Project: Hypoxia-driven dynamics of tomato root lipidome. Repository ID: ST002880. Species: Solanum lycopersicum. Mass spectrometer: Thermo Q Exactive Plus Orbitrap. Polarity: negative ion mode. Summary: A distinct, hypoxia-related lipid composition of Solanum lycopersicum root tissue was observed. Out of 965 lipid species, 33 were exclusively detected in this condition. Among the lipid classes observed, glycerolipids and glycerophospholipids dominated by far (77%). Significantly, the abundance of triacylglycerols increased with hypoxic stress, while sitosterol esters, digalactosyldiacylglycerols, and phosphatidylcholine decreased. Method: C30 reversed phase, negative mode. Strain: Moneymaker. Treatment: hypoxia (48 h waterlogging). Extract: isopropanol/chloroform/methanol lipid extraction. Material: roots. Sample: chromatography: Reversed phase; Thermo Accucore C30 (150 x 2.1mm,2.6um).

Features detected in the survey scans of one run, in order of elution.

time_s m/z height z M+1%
1553 157.0107 7.5e4 - -
1553 329.9015 6.6e4 - -
1553 158.8920 6.0e4 - -
1553 192.8556 5.8e4 - -
1554 112.9457 1.9e5 - -
1554 264.9343 1.5e5 - -
1554 293.0491 1.2e5 - -
1554 183.8970 1.1e5 - -
1554 173.8681 1.0e5 - -
1554 251.8851 9.6e4 - -
1554 192.8896 8.7e4 - -
1554 168.8352 8.0e4 - -
1554 144.0266 8.0e4 - -
1554 243.8533 6.5e4 - -
1554 175.8652 5.8e4 - -
1554 194.9291 5.6e4 - -
1556 154.9726 1.6e5 - -
1556 146.9647 1.4e5 - -
1558 294.9502 3.2e5 1 17
1558 280.8982 2.8e5 - -
1558 195.0243 1.0e5 - -
1558 319.8725 7.1e4 - -
1559 138.0184 1.5e5 1 9
1559 234.9235 6.7e4 - -
1559 927.7295 6.4e4 - -
1561 913.7140 3.8e5 1 62
1561 902.7170 9.4e4 1 17
1562 901.7136 9.4e4 - -
1563 134.8935 4.1e5 - -
1564 112.9801 2.1e5 - -
1565 112.9445 1.5e5 - -
1565 330.8569 7.7e4 - -
1565 338.8576 5.8e4 - -
1565 212.8490 2.6e5 - -
1565 113.0225 2.2e5 - -
1565 136.8904 1.9e5 - -
1565 239.0594 1.1e5 - -
1565 334.8546 1.1e5 - -
1565 214.8458 9.6e4 - -
1565 313.0785 9.5e4 - -
